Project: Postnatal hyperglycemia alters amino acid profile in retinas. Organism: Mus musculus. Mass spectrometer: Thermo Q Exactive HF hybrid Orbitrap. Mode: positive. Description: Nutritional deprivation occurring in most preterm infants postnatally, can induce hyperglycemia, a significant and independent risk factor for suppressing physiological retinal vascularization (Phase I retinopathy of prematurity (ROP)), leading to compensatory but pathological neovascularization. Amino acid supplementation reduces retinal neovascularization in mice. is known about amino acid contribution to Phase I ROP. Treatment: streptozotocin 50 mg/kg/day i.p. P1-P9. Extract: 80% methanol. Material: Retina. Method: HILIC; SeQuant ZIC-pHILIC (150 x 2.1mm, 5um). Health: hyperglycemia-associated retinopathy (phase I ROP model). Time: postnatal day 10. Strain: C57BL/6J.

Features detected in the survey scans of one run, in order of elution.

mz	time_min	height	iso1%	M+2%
323.145	12.02	6.8e4	-	-
100.051	12.02	6.5e4	-	-
114.061	12.02	6.1e4	-	-
595.722	12.02	6.1e4	-	-
101.071	12.02	5.7e4	-	-
410.059	12.02	5.5e4	-	-
272.171	12.02	5.4e4	-	-
130.061	12.02	5.2e4	-	-
93.045	12.02	3.8e4	-	-
130.023	12.02	3.7e4	-	-
76.028	12.04	4.2e5	-	-
76.052	12.04	3.6e5	-	-
106.070	12.04	3.0e5	-	-
431.119	12.04	2.5e5	-	-
106.031	12.04	2.1e5	-	-
134.073	12.04	1.8e5	-	-
271.103	12.04	1.5e5	-	-
375.198	12.04	1.3e5	-	-
246.079	12.04	1.3e5	-	-
248.112	12.04	1.3e5	-	-
278.063	12.04	1.1e5	-	-
325.119	12.04	9.5e4	-	-
328.125	12.04	9.0e4	-	-
453.101	12.04	8.7e4	-	-
427.151	12.04	7.7e4	-	-
253.008	12.04	7.5e4	-	-
643.092	12.04	6.5e4	-	-
450.018	12.04	5.8e4	-	-
320.037	12.04	5.2e4	-	-
112.087	12.04	5.2e4	-	-
149.081	12.04	4.4e4	-	-
249.108	12.04	4.0e4	-	-
239.087	12.04	3.7e4	-	-
198.052	12.07	2.8e5	-	-
263.073	12.07	2.4e5	-	-
216.120	12.07	1.0e5	-	-
101.035	12.07	7.8e4	-	-
458.081	12.07	7.6e4	-	-
345.140	12.07	6.9e4	-	-
119.058	12.10	2.0e5	-	-
238.092	12.10	7.7e4	-	-
225.053	12.10	6.1e4	-	-
336.068	12.10	6.0e4	-	-
132.066	12.10	5.8e4	-	-
741.126	12.10	4.0e4	-	-
400.075	12.12	6.6e4	-	-
306.093	12.12	4.9e4	-	-
391.158	12.12	4.7e4	-	-
158.081	12.12	4.6e4	-	-
231.026	12.12	4.4e4	-	-
233.914	12.12	4.2e4	-	-
212.150	12.14	1.0e5	-	-
183.984	12.14	6.1e4	-	-
92.047	12.14	5.5e4	-	-
219.097	12.14	5.1e4	-	-
325.106	12.14	4.5e4	-	-
150.014	12.14	4.0e4	-	-
158.154	12.17	1.9e5	-	-
276.203	12.17	1.4e5	-	-
430.085	12.17	1.2e5	-	-
156.042	12.17	1.2e5	-	-
427.098	12.17	1.2e5	-	-
302.063	12.17	1.1e5	-	-
187.018	12.17	1.0e5	-	-
428.179	12.17	7.3e4	-	-
107.047	12.17	6.6e4	-	-
231.064	12.17	6.3e4	-	-
318.177	12.19	3.4e5	16	-
176.060	12.19	3.1e5	-	-
92.037	12.19	2.5e5	-	-
342.069	12.19	1.9e5	-	-
277.116	12.19	1.6e5	-	-
713.132	12.19	1.5e5	24	-
309.129	12.19	1.5e5	-	-
159.040	12.19	1.2e5	-	-
118.087	12.19	1.0e5	-	-
252.107	12.19	1.0e5	-	-
97.029	12.19	8.3e4	-	-
220.081	12.19	6.6e4	-	-
359.169	12.19	5.9e4	-	-
211.987	12.19	5.7e4	-	-
346.134	12.19	5.3e4	-	-
249.063	12.19	4.9e4	-	-
536.079	12.19	4.8e4	-	-
298.101	12.21	3.5e5	19	-
146.027	12.21	3.4e5	-	-
196.039	12.21	3.0e5	-	-
275.052	12.21	2.5e5	-	-
258.118	12.21	1.9e5	-	-
395.109	12.21	1.6e5	-	-
115.087	12.21	1.2e5	-	-
114.055	12.21	1.2e5	-	-
423.079	12.21	1.2e5	-	-
422.036	12.21	1.1e5	-	-
431.072	12.21	1.1e5	-	-
84.064	12.21	9.6e4	-	-
259.092	12.21	9.6e4	-	-
459.185	12.21	9.2e4	-	-
487.155	12.21	8.9e4	-	-
164.055	12.21	8.5e4	-	-
347.025	12.21	7.6e4	-	-
319.119	12.21	6.6e4	-	-
819.124	12.21	6.4e4	-	-
100.022	12.21	6.1e4	-	-
166.086	12.21	5.5e4	-	-
511.097	12.21	5.3e4	-	-
387.190	12.21	4.6e4	-	-
380.095	12.21	4.4e4	-	-
213.087	12.21	4.2e4	-	-
360.060	12.21	3.8e4	-	-
234.025	12.24	2.2e5	-	-
351.198	12.24	1.1e5	-	-
290.020	12.24	9.4e4	-	-
188.055	12.24	7.2e4	-	-
387.139	12.24	7.0e4	-	-
168.065	12.24	6.8e4	-	-
160.073	12.24	6.3e4	-	-
216.014	12.24	6.1e4	-	-
405.009	12.24	4.7e4	-	-
130.098	12.24	4.6e4	-	-
177.100	12.26	3.4e5	9	-
112.051	12.26	3.2e5	-	-
630.071	12.26	1.6e5	25	-
70.066	12.26	1.5e5	-	-
200.103	12.26	1.1e5	-	-
138.055	12.26	1.1e5	-	-
432.220	12.26	1.1e5	-	-
142.050	12.26	6.3e4	-	-
213.040	12.26	5.5e4	-	-
96.045	12.26	4.1e4	-	-
176.061	12.28	3.8e5	7	-
159.041	12.28	1.0e5	-	-
133.097	12.28	9.1e4	-	-
216.613	12.28	6.3e4	-	-
211.988	12.28	4.1e4	-	-
147.045	12.28	3.9e4	-	-
198.085	12.31	3.8e5	7	-
324.059	12.31	3.0e5	9	-
305.145	12.31	1.5e5	-	-
292.102	12.31	8.7e4	-	-
227.064	12.31	5.8e4	-	-
176.146	12.33	2.9e5	-	-
443.134	12.33	9.1e4	-	-
159.113	12.33	8.8e4	-	-
212.151	12.33	4.4e4	-	-
147.109	12.33	4.3e4	-	-
257.042	12.35	9.9e4	-	-
274.092	12.35	6.9e4	-	-
615.155	12.37	3.8e5	24	-
260.053	12.37	2.7e5	-	-
239.031	12.37	1.3e5	-	-
246.156	12.37	1.0e5	-	-
336.140	12.39	3.5e5	11	-
250.093	12.39	1.3e5	13	-
124.087	12.39	1.1e5	-	-
282.035	12.39	6.4e4	-	-
637.137	12.39	6.2e4	-	-
171.005	12.39	3.7e4	-	-
360.150	12.42	2.8e5	16	-
241.129	12.42	1.9e5	10	-
298.096	12.42	9.3e4	-	-
297.034	12.42	5.7e4	-	-
74.061	12.42	5.2e4	-	-
652.053	12.42	4.7e4	-	-
218.113	12.42	4.2e4	-	-
399.290	12.42	4.2e4	-	-
358.122	12.44	2.6e5	13	-
332.156	12.44	2.1e5	12	-
234.077	12.44	1.6e5	-	-
148.004	12.44	8.6e4	-	-
118.080	12.44	7.4e4	-	-
128.954	12.44	6.8e4	-	-
169.986	12.44	4.9e4	-	-
319.125	12.44	4.3e4	-	-
399.001	12.44	4.2e4	-	-
349.054	12.46	3.0e5	13	-
302.164	12.46	1.8e5	24	-
137.046	12.46	1.6e5	-	-
156.042	12.46	9.5e4	-	-
371.036	12.46	7.2e4	-	-
284.085	12.46	7.1e4	-	-
178.059	12.46	3.9e4	-	-
365.105	12.48	3.7e5	12	-
255.064	12.48	2.3e5	9	-
213.048	12.48	1.6e5	-	-
255.008	12.48	1.2e5	-	-
330.073	12.48	1.1e5	-	-
149.056	12.48	1.1e5	-	-
162.087	12.48	5.4e4	-	-
277.046	12.48	4.6e4	-	-
120.066	12.51	4.3e5	-	-
139.018	12.51	3.5e5	-	-
253.008	12.51	1.2e5	-	-
450.158	12.51	8.2e4	17	-
218.150	12.51	8.0e4	-	-
260.074	12.51	4.5e4	-	-
162.984	12.51	4.4e4	-	-
170.012	12.51	4.1e4	-	-
276.166	12.51	4.0e4	-	-
248.053	12.53	8.8e4	-	-
